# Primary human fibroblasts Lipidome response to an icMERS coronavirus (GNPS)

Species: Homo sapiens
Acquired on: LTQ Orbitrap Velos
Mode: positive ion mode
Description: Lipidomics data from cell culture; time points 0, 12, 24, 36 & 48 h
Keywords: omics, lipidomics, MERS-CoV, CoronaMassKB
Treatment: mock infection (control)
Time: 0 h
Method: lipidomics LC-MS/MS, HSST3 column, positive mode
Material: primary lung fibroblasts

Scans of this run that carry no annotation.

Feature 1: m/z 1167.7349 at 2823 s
# above 15% of base peak
333.3269; 399.2749; 587.6597; 697.7122; 700.7904; 762.4602; 763.6066; 775.7738; 793.2736; 798.6990; 799.7319; 802.7509; 805.6422; 829.4463; 841.5360; 847.4841; 861.9159; 929.6188; 967.6300; 1030.8353; 1047.9128; 1051.7717; 1086.4779; 1093.8265; 1108.3038; 1109.0558; 1110.0558; 1121.9991; 1123.7531; 1131.9036; 1133.3917; 1134.8619; 1135.8124; 1137.5837; 1150.2345; 1152.9148

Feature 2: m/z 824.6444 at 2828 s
# above 15% of base peak
227.1488; 255.1715
# below 15%
387.2932; 765.5619; 807.6876

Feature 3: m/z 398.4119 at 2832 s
# above 15% of base peak
299.1934; 380.4607; 381.4675
# below 15%
199.1486; 343.3218; 354.3888; 370.4498; 382.2691

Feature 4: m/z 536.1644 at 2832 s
# above 15% of base peak
149.0444; 167.0549; 281.0504; 299.0610; 344.9753; 359.0276; 415.0353
# below 15%
147.0651; 221.0835; 223.0629; 225.0422; 239.0940; 326.9647; 341.0169

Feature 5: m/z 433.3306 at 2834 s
# above 15% of base peak
98.9839; 149.0591; 210.9493
# below 15%
95.0853; 109.1009; 123.1163; 149.0227; 150.0624; 208.9522

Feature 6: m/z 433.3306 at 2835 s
# above 15% of base peak
127.0688; 141.1168; 148.9673; 275.0728; 289.1062; 293.1294; 307.2140; 320.8943; 322.9213; 415.4030
# below 15%
85.0763; 99.1337; 149.9427; 205.2030; 208.9474; 210.9136; 315.3835; 318.9772; 322.0175; 345.0072; 359.3694; 375.4429; 377.3698; 387.4015; 401.3816; 414.3852; 416.3550

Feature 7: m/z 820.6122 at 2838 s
# above 15% of base peak
227.1811; 255.2365; 803.6031

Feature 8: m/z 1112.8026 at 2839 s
# above 15% of base peak
227.1995; 255.2308; 283.2622
# below 15%
99.0437

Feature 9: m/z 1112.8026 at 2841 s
# above 15% of base peak
227.2161; 255.1574; 283.2322; 1095.8988
# below 15%
327.3499; 359.4148; 1094.9359

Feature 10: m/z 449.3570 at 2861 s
# above 15% of base peak
141.0440; 142.0895; 289.2443; 290.1583; 291.1330; 308.1859; 309.2720; 391.4111; 431.4415
# below 15%
85.0718; 86.0900; 99.0875; 100.0639; 109.1366; 137.0731; 143.1060; 151.1601; 165.0737; 207.2113; 239.2815; 307.2691; 351.3974; 361.3715; 365.3881; 389.3900; 392.3941; 393.3798; 403.4772; 405.4536; 407.4646; 413.4379; 417.4734; 432.3451; 433.2036

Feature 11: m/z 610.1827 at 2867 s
# above 15% of base peak
149.0444; 221.0835; 239.0940; 285.0089; 299.0609; 355.0687
# below 15%
167.0550; 266.9982; 281.0504; 344.9753; 400.9834; 415.0352; 418.9941

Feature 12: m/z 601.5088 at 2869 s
# above 15% of base peak
313.2894; 314.2894; 315.2965; 583.6204
# below 15%
227.2132; 269.3000; 270.2934; 271.2707; 469.3195; 470.5145; 541.7632; 543.5346; 584.6187

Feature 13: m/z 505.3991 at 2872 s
# above 15% of base peak
445.4593; 487.4292
# below 15%
136.0959; 193.1515; 213.2162; 281.1179; 301.1423; 333.2903; 377.3268; 386.2872; 391.4280; 411.2418; 415.5104; 416.2760; 421.4800; 433.5150; 447.4099; 448.5428; 449.3794; 459.5440; 463.3828; 469.5204; 473.4478; 477.4984; 488.5347; 496.1312; 496.9106

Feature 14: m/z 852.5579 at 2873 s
# above 15% of base peak
184.0724; 765.4404
# below 15%
437.2026; 509.2026

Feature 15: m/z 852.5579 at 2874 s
# above 15% of base peak
765.5748
# below 15%
184.1322; 766.6748; 792.6649; 793.5898; 794.8307; 834.6949; 835.7988

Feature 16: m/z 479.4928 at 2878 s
# above 15% of base peak
140.0883; 405.4456; 433.4568; 461.4936; 462.4299
# below 15%
197.1079; 271.3343; 406.4326; 419.3943; 420.2824; 421.3561; 423.4684; 434.4270; 443.5243; 447.4989; 449.5489; 451.5102; 460.5627

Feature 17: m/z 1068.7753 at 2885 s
# above 15% of base peak
227.1995; 255.2309; 283.2621
# below 15%
99.0438; 111.0437; 155.0696

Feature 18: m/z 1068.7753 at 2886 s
# above 15% of base peak
227.1778; 255.2060; 283.2593; 1051.8435
# below 15%
284.0696; 543.4451

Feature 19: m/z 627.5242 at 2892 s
# above 15% of base peak
314.3595; 339.3513; 340.3030; 341.3018
# below 15%
203.1432; 269.2896; 270.2793; 571.4080; 609.5657

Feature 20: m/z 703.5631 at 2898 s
# above 15% of base peak
184.0600; 185.0635; 685.6593
# below 15%
186.0162; 684.7224

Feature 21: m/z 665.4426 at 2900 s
# above 15% of base peak
146.9813; 184.0722; 419.3976; 495.2637; 496.2688; 497.2695; 540.4717; 541.4757; 551.3263
# below 15%
90.9972; 95.0853; 101.8946; 112.9137; 129.9879; 151.0034; 171.1362; 183.0256; 185.0767; 186.0771; 216.1300; 221.7699; 224.0184; 227.1991; 255.2284; 283.2607; 311.6958; 417.4213; 433.4113; 439.2043; 441.1995; 459.4238; 468.2385; 482.8342; 553.3399; 607.3853; 651.3054

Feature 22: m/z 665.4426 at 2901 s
# above 15% of base peak
540.5814; 541.5579; 607.4128; 609.4773; 647.6606
# below 15%
184.1592; 419.4605; 435.5314; 542.2998; 553.4833; 605.5781; 608.5046; 611.0284; 629.0846; 630.7300; 633.6838; 646.7429; 648.7093

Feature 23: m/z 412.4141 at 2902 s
# above 15% of base peak
377.4326; 394.4838; 395.4177
# below 15%
167.1576; 255.2776; 301.2176; 338.3880; 352.3705; 378.3196; 393.8687

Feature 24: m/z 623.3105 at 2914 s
# above 15% of base peak
267.2815; 322.0576; 567.4246; 606.2609
# below 15%
604.7292

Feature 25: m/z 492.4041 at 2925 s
# above 15% of base peak
447.3980
# below 15%
474.4968

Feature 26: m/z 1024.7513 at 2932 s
# above 15% of base peak
227.1995; 255.2308; 283.2621
# below 15%
111.0437; 309.2775

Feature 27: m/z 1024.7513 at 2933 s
# above 15% of base peak
227.1464; 255.2120; 283.2340; 1007.9432
# below 15%
309.3171

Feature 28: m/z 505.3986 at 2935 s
# above 15% of base peak
487.4071
# below 15%
179.0872; 239.2284; 403.3547; 447.5018; 459.3828; 469.5727; 477.5292; 488.4203; 497.1094

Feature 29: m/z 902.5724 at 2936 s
# above 15% of base peak
227.1995; 228.2030
# below 15%
133.0854; 199.1698; 255.2312

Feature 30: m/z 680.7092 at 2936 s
# above 15% of base peak
184.0726; 185.0761
# below 15%
186.0769; 340.3563
